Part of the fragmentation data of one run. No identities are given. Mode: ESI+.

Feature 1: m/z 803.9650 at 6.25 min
mass | 184.0733 | 185.0764 | 782.5654 | 783.5677 | 784.5685
Abundance | 542 | 49 | 898 | 999 | 223

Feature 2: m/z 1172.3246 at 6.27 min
mass | 184.0735 | 717.5822 | 732.5485 | 732.5780 | 756.5510 | 758.5647 | 770.5746 | 780.5431 | 782.5590 | 783.5651 | 784.5692 | 785.5822 | 804.5445 | 805.5540 | 806.5630 | 807.5803 | 828.5392 | 1172.3289
Abundance | 179 | 58 | 81 | 62 | 97 | 464 | 196 | 378 | 897 | 305 | 57 | 82 | 614 | 170 | 431 | 70 | 56 | 999

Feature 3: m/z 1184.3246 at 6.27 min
mass | 184.0724 | 621.4833 | 717.5943 | 718.5829 | 745.4647 | 758.5677 | 770.5622 | 780.5488 | 782.5646 | 783.5696 | 794.5679 | 804.5429 | 805.5527 | 806.5669 | 807.5594 | 828.5333 | 828.5658 | 1184.3239
Abundance | 108 | 66 | 23 | 29 | 65 | 91 | 223 | 87 | 999 | 172 | 62 | 879 | 133 | 110 | 53 | 70 | 32 | 268

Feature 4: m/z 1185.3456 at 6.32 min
mass | 184.0728 | 496.3406 | 758.5639 | 759.5662 | 780.5422 | 782.5621 | 783.5594 | 784.5624 | 792.5948 | 796.5672 | 804.5525 | 805.5430 | 806.5596 | 807.5773 | 808.5753 | 1185.3281
Abundance | 142 | 30 | 122 | 33 | 31 | 999 | 197 | 25 | 22 | 21 | 123 | 77 | 522 | 45 | 21 | 120

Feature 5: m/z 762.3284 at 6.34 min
mass | 184.0728 | 185.0753 | 186.0769 | 187.0803
Abundance | 999 | 416 | 421 | 99

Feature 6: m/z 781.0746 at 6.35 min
mass | 125.0020 | 146.9808 | 184.0723 | 185.0760 | 186.0773 | 575.4979 | 576.5003 | 597.4835 | 598.4822 | 721.4712 | 722.4799 | 758.5614 | 759.5673 | 760.5711 | 761.5706 | 762.5745 | 779.0212
Abundance | 25 | 46 | 999 | 142 | 69 | 83 | 24 | 212 | 118 | 262 | 169 | 438 | 744 | 872 | 586 | 165 | 23

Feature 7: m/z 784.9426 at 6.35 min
mass | 124.9995 | 184.0729 | 185.0761 | 186.0775 | 782.0508
Abundance | 28 | 999 | 332 | 120 | 29

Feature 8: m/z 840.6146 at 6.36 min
mass | 184.0728 | 782.5621 | 840.6131
Abundance | 127 | 999 | 149

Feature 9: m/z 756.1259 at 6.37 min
mass | 184.0725 | 185.0753 | 735.5690 | 738.6021
Abundance | 999 | 50 | 20 | 24

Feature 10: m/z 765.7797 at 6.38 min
mass | 184.0725 | 579.5319 | 580.5344 | 623.4983 | 624.5038 | 748.5486
Abundance | 39 | 287 | 296 | 60 | 999 | 26

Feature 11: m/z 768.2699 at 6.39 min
mass | 184.0734 | 185.0764 | 579.5319 | 751.5443 | 758.5659 | 759.5685 | 760.5712 | 761.5739
Abundance | 207 | 32 | 999 | 60 | 418 | 702 | 432 | 33

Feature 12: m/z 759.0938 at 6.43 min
mass | 86.0980 | 125.0001 | 184.0724 | 185.0755 | 756.1262 | 757.1223
Abundance | 32 | 66 | 999 | 112 | 35 | 26

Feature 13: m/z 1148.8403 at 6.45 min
mass | 184.0723 | 721.4788 | 746.5643 | 747.5746 | 758.5667 | 759.5699 | 760.5668 | 780.5463 | 781.5543 | 782.5662 | 784.5894 | 808.5583 | 1148.8329
Abundance | 95 | 30 | 97 | 49 | 999 | 287 | 21 | 355 | 198 | 274 | 29 | 21 | 190

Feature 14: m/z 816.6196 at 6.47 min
mass | 184.0729 | 758.5650 | 808.5782 | 816.6093
Abundance | 150 | 999 | 41 | 222

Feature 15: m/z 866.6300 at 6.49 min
mass | 184.0730 | 808.5811 | 866.6307
Abundance | 102 | 999 | 158

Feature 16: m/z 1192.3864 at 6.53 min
mass | 184.0741 | 758.5629 | 759.5702 | 782.5615 | 783.5674 | 784.5790 | 785.5826 | 808.5762 | 809.5850
Abundance | 85 | 522 | 68 | 233 | 49 | 999 | 111 | 549 | 73

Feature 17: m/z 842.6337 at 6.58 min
mass | 184.0733 | 784.5822 | 842.6339
Abundance | 115 | 999 | 141

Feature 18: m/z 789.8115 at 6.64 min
mass | 184.0732 | 185.0786 | 186.0783 | 606.4907 | 730.4792 | 731.6011 | 766.5769 | 772.5843 | 784.5772 | 785.5872
Abundance | 380 | 36 | 35 | 49 | 234 | 999 | 65 | 42 | 79 | 25

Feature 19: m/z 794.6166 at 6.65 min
mass | 184.0732 | 185.0767 | 186.0772 | 611.4991 | 653.5384 | 735.4888 | 736.5723 | 758.5669 | 784.5809 | 785.5831 | 786.5851 | 787.5884
Abundance | 999 | 172 | 67 | 97 | 62 | 103 | 100 | 29 | 346 | 744 | 670 | 246

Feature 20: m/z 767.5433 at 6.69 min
mass | 124.9998 | 184.0734 | 185.0765 | 526.3273 | 527.3316 | 625.5159 | 626.5191 | 734.5645 | 765.1061
Abundance | 21 | 999 | 178 | 22 | 33 | 40 | 521 | 20 | 40

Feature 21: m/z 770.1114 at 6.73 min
mass | 125.0003 | 184.0735 | 185.0763 | 760.5803 | 761.5848
Abundance | 30 | 999 | 165 | 20 | 30

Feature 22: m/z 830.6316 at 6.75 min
mass | 184.0731 | 647.4949 | 771.4811 | 772.5794 | 810.6008 | 830.6389
Abundance | 160 | 47 | 47 | 999 | 20 | 311

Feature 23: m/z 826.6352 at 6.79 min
mass | 184.0729 | 768.5844 | 826.6346
Abundance | 128 | 999 | 332

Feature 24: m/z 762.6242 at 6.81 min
mass | 86.0977 | 124.9999 | 184.0728 | 185.0761 | 186.0777 | 760.1365
Abundance | 21 | 47 | 999 | 544 | 264 | 113

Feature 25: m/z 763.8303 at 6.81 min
mass | 125.0001 | 184.0736 | 185.0766 | 186.0779 | 187.0806 | 761.1414
Abundance | 24 | 999 | 419 | 306 | 37 | 43

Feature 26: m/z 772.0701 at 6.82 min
mass | 184.0734 | 185.0771 | 186.0780 | 504.3356 | 577.5095 | 578.5169 | 599.4949 | 600.5024 | 723.4874 | 724.4963 | 760.5815 | 761.5828 | 762.5878 | 763.5939 | 764.5963 | 766.5698 | 772.0691
Abundance | 999 | 57 | 23 | 22 | 31 | 27 | 64 | 45 | 110 | 60 | 703 | 649 | 69 | 29 | 24 | 62 | 145

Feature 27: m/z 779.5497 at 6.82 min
mass | 184.0743 | 478.3260 | 491.2947 | 504.3423 | 577.5188 | 578.5346 | 596.5302 | 638.4266 | 638.5388 | 651.4330 | 666.2659 | 720.5302 | 739.4598 | 760.5779 | 761.5838 | 761.6217 | 762.5933 | 779.5561
Abundance | 67 | 95 | 10 | 89 | 52 | 8 | 39 | 8 | 11 | 21 | 8 | 48 | 38 | 190 | 49 | 9 | 8 | 999

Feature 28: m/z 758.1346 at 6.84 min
mass | 125.0001 | 184.0731 | 185.0767
Abundance | 24 | 999 | 28

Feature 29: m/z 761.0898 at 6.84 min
mass | 86.0979 | 124.9999 | 184.0724 | 185.0755 | 758.1369 | 759.1265
Abundance | 31 | 60 | 999 | 103 | 32 | 24

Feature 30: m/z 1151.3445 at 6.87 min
mass | 184.0727 | 723.4796 | 744.5875 | 745.6053 | 746.6025 | 747.5822 | 748.5624 | 748.5972 | 758.5759 | 760.5823 | 761.5825 | 762.5955 | 780.5778 | 782.5604 | 783.5672 | 783.6127 | 784.6115 | 1151.3573
Abundance | 98 | 74 | 34 | 21 | 22 | 42 | 22 | 51 | 23 | 999 | 208 | 30 | 35 | 961 | 87 | 72 | 28 | 414

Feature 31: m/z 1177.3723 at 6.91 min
mass | 184.0721 | 734.5627 | 758.5576 | 760.5783 | 761.5860 | 762.5859 | 782.5599 | 783.5554 | 784.5742 | 786.5935 | 808.5756 | 810.5941 | 811.5933 | 812.5912 | 832.5705 | 834.5891 | 835.6016 | 1177.3671
Abundance | 181 | 71 | 131 | 999 | 314 | 72 | 204 | 118 | 227 | 413 | 117 | 746 | 316 | 95 | 75 | 321 | 106 | 298

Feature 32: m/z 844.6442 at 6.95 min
mass | 184.0729 | 786.5969 | 844.6437
Abundance | 120 | 999 | 202

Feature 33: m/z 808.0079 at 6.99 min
mass | 184.0732 | 185.0759 | 786.5964 | 787.5999 | 788.6014
Abundance | 489 | 52 | 830 | 999 | 283

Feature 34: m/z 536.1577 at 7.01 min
mass | 147.0651 | 149.0459 | 207.0326 | 221.0834 | 223.0645 | 265.0206 | 281.0511 | 297.0810 | 299.0587 | 326.9665 | 341.0176 | 344.9713 | 415.0335 | 503.1052 | 519.1403 | 534.4648 | 536.1624
Abundance | 102 | 48 | 37 | 62 | 29 | 26 | 819 | 18 | 97 | 126 | 96 | 21 | 192 | 316 | 278 | 27 | 999

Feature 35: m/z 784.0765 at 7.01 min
mass | 124.9991 | 184.0733 | 185.0771 | 760.5885 | 761.5789 | 762.5935 | 763.5867
Abundance | 25 | 999 | 42 | 23 | 42 | 43 | 34

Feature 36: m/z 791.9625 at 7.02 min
mass | 184.0729 | 185.0756 | 186.0770 | 187.0809 | 188.0814 | 611.5831 | 629.5856 | 651.5299 | 748.4863 | 756.5961 | 761.5782 | 774.5846 | 780.5694 | 780.6040 | 786.5734 | 786.5985 | 787.6061 | 789.0783
Abundance | 641 | 273 | 257 | 102 | 58 | 36 | 46 | 999 | 47 | 42 | 34 | 31 | 31 | 81 | 43 | 132 | 104 | 31

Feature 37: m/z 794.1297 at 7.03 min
mass | 184.0731 | 652.5351 | 653.5419 | 758.5581 | 760.5787 | 761.5878 | 783.5943 | 784.5817 | 785.5822 | 786.6008 | 787.6020 | 792.0554
Abundance | 999 | 100 | 151 | 24 | 570 | 57 | 30 | 255 | 30 | 272 | 71 | 26

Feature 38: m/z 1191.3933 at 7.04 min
mass | 184.0729 | 786.5945 | 787.5945 | 788.5967 | 808.5773 | 809.5756 | 810.5921 | 811.5988 | 1191.3813
Abundance | 63 | 999 | 206 | 26 | 69 | 65 | 487 | 66 | 54

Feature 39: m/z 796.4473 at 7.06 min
mass | 184.0734 | 185.0758 | 655.5553 | 786.5967 | 787.6004 | 788.6035 | 789.6052
Abundance | 503 | 43 | 29 | 539 | 999 | 611 | 75

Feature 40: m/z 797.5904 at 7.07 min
mass | 184.0733 | 185.0765 | 625.5121 | 656.5573 | 749.5063 | 786.5966 | 787.5992 | 788.6053 | 789.6082 | 790.6042
Abundance | 999 | 79 | 62 | 30 | 81 | 568 | 62 | 57 | 51 | 24

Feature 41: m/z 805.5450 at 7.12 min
mass | 184.0721 | 502.3250 | 506.3570 | 603.5223 | 622.4932 | 627.5287 | 663.4360 | 745.5933 | 746.5049 | 746.5599 | 747.5975 | 760.5749 | 765.4730 | 774.5875 | 782.5781 | 783.5739 | 786.5948 | 787.5994
Abundance | 514 | 412 | 187 | 135 | 155 | 184 | 195 | 94 | 154 | 87 | 380 | 119 | 270 | 84 | 135 | 86 | 999 | 333

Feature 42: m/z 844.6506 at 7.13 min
mass | 184.0733 | 786.5956 | 844.6482
Abundance | 104 | 999 | 148

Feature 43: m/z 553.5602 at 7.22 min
mass | 252.2685 | 253.2715 | 264.2687 | 265.2721 | 282.2794 | 283.2828 | 505.5153 | 517.5154 | 535.5258
Abundance | 70 | 70 | 734 | 788 | 100 | 112 | 61 | 206 | 999

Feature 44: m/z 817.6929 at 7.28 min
mass | 184.0732 | 758.5183 | 759.5647 | 759.6326
Abundance | 271 | 59 | 66 | 999

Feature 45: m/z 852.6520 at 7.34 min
mass | 184.0733 | 794.5999 | 852.6449
Abundance | 109 | 999 | 322

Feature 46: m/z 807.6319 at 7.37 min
mass | 184.0730 | 579.5324 | 584.5707 | 624.5640 | 720.5406 | 748.5541 | 762.5910 | 807.6268
Abundance | 40 | 12 | 6 | 131 | 6 | 218 | 8 | 999

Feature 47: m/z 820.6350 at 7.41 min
mass | 184.0730 | 762.5963
Abundance | 346 | 999

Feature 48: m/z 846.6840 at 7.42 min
mass | 184.0735 | 788.6111
Abundance | 127 | 999

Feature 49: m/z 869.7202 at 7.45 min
mass | 184.0724 | 811.5905 | 811.6616 | 869.7124
Abundance | 172 | 47 | 999 | 133

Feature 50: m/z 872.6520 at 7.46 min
mass | 184.0731 | 219.1738 | 220.1779 | 785.5227 | 812.5952 | 813.6152 | 814.6224 | 855.5928 | 872.6449
Abundance | 146 | 26 | 11 | 19 | 10 | 26 | 472 | 24 | 999

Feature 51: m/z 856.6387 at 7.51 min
mass | 184.0733 | 797.6170 | 798.6270 | 856.6370
Abundance | 117 | 10 | 199 | 999

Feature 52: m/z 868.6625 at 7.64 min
mass | 184.0738 | 810.5978 | 812.5976 | 868.6543
Abundance | 118 | 999 | 83 | 598

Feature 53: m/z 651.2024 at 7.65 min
mass | 59.0634 | 195.0395 | 313.2854 | 339.2910 | 339.3066 | 575.4915 | 651.2018
Abundance | 999 | 146 | 41 | 86 | 21 | 84 | 602

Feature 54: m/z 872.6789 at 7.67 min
mass | 184.0725 | 814.6280
Abundance | 113 | 999

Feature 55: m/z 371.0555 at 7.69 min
mass | 59.0613 | 59.0703 | 116.9685 | 129.0592 | 134.9786 | 147.0607 | 195.0357 | 197.0415 | 268.2642 | 268.9477 | 268.9662 | 293.0061 | 310.9708 | 311.0002 | 329.0051 | 329.0222 | 353.0287 | 371.0505
Abundance | 54 | 48 | 378 | 71 | 27 | 76 | 999 | 88 | 26 | 51 | 51 | 54 | 235 | 276 | 318 | 85 | 206 | 891

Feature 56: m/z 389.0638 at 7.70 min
mass | 116.9682 | 134.9791 | 195.0365 | 371.0543 | 389.0625
Abundance | 258 | 36 | 999 | 188 | 69

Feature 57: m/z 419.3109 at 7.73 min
mass | 71.0862 | 85.0998 | 118.9167 | 127.1504 | 149.0234 | 162.9437 | 222.0190 | 262.2476 | 275.1639 | 298.9473 | 305.2687 | 314.9846 | 326.2363 | 346.2242 | 410.3068 | 419.3101
Abundance | 9 | 74 | 70 | 24 | 317 | 123 | 32 | 35 | 53 | 37 | 37 | 301 | 77 | 60 | 404 | 999

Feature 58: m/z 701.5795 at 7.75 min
mass | 59.0633 | 59.0911 | 184.0694 | 379.2712 | 418.9563 | 666.5946 | 685.4222 | 701.5728
Abundance | 164 | 6 | 32 | 10 | 16 | 27 | 68 | 999

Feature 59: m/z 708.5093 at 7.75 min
mass | 439.1956 | 495.2624 | 551.3256 | 607.3859 | 651.1876 | 651.2156 | 663.4493 | 667.2326 | 708.5077
Abundance | 15 | 160 | 213 | 309 | 14 | 17 | 690 | 215 | 999

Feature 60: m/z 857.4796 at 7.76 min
mass | 184.0724 | 195.0344 | 799.6591 | 857.4775
Abundance | 158 | 183 | 999 | 311

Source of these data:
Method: positive mode
Run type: pooled QC
Dataset: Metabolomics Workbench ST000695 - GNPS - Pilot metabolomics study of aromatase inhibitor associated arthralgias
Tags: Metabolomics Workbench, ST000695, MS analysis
